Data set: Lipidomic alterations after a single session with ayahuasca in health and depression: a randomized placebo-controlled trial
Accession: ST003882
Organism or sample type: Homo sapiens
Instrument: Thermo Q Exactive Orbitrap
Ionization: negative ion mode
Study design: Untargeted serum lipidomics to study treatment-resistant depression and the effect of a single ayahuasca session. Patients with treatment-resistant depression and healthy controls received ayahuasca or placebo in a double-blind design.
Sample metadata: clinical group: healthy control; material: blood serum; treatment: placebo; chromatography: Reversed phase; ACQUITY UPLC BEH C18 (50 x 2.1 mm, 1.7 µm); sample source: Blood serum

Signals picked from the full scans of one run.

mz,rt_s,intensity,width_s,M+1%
131.0614,259,8.4e4,77,-
139.0231,259,7.4e4,51,-
146.9598,260,1.1e5,10,-
125.9001,260,1.6e5,10,-
333.1554,260,8.6e4,8,-
301.1296,260,7.4e4,13,-
221.8004,261,1.2e5,6,-
117.0558,261,8.8e4,65,-
381.0327,262,9.0e4,15,-
161.0455,262,9.0e4,72,-
240.9454,262,7.8e4,21,-
618.2983,262,7.6e4,12,-
215.1652,262,7.1e4,18,-
163.0400,263,1.1e5,52,-
418.9130,263,9.3e4,41,-
186.1136,263,8.2e4,41,-
259.1188,263,7.7e4,21,-
331.2643,263,1.9e5,7,-
241.1809,263,1.0e5,77,-
375.1661,263,7.8e4,32,-
307.9931,264,2.5e5,139,-
130.9922,264,1.4e5,119,-
217.1081,264,9.1e4,58,-
357.1920,264,8.3e4,40,-
140.9721,265,1.3e5,43,-
419.2834,265,1.2e5,4,-
445.2555,265,1.0e5,7,-
452.2782,265,1.0e5,6,-
455.2139,265,9.4e4,6,-
449.2763,265,8.3e4,5,-
459.2598,265,7.6e4,8,-
472.9170,265,7.2e4,12,-
439.2375,265,3.5e5,7,33
225.1133,265,1.0e5,57,-
413.2201,265,8.4e4,7,-
149.0607,265,8.1e4,19,-
328.9589,266,2.8e5,206,-
301.0776,266,7.5e4,34,-
141.0609,268,1.3e5,12,-
153.0921,268,7.1e4,21,-
145.0983,269,1.6e5,29,-
512.8384,270,7.9e4,42,-
387.2025,271,7.4e4,8,-
129.0194,272,8.1e4,94,-
146.9716,273,1.4e5,44,-
141.0264,273,8.4e4,36,-
431.2285,273,7.5e4,45,-
494.8280,273,7.3e4,13,-
141.0628,274,1.0e5,8,-
216.9179,274,1.4e5,38,-
173.0454,274,7.3e4,35,-
188.0353,275,1.3e5,130,-
548.2575,275,8.1e4,8,-
410.1626,275,7.6e4,16,-
315.1813,275,7.5e4,13,-
245.1030,276,7.8e4,15,-
146.9597,276,1.1e5,12,-
123.0564,276,7.2e4,18,-
478.2935,277,7.6e4,4,-
216.9885,279,1.2e5,27,-
615.3239,279,8.6e4,25,-
390.2951,279,7.4e4,4,-
156.9515,279,7.2e4,6,-
127.9965,280,8.4e4,19,-
256.9580,280,7.5e4,60,-
375.2752,281,8.9e4,8,-
255.1238,282,7.2e4,18,-
130.0873,284,8.3e4,7,-
111.0200,284,7.6e4,46,-
197.9631,285,1.6e5,59,-
125.8999,285,1.2e5,12,-
127.9966,285,8.0e4,8,-
483.2630,286,8.1e4,6,-
248.0800,287,1.2e5,40,-
127.0764,287,7.3e4,4,-
125.8999,288,1.0e5,7,-
307.2643,288,3.3e5,7,-
301.1295,288,7.3e4,9,-
259.1189,288,7.1e4,19,-
141.0113,289,2.9e5,22,-
217.0172,289,1.2e5,19,-
229.0446,289,7.5e4,67,-
146.9598,290,1.5e5,15,-
465.2730,290,9.3e4,13,-
153.0921,291,7.7e4,29,-
526.3146,291,8.8e4,10,-
301.0777,291,8.3e4,16,-
259.1552,292,7.3e4,23,-
227.1291,293,1.1e5,33,-
234.9286,293,7.8e4,26,-
140.9726,293,1.3e5,24,-
142.0121,293,1.0e5,82,-
361.0123,293,8.0e4,4,-
125.9002,295,7.8e4,7,-
412.8739,295,7.8e4,16,-
387.2027,295,7.7e4,27,-
626.3459,296,1.2e5,7,-
157.0505,296,1.1e5,114,-
183.0331,296,7.4e4,21,-
148.9701,296,2.7e5,62,-
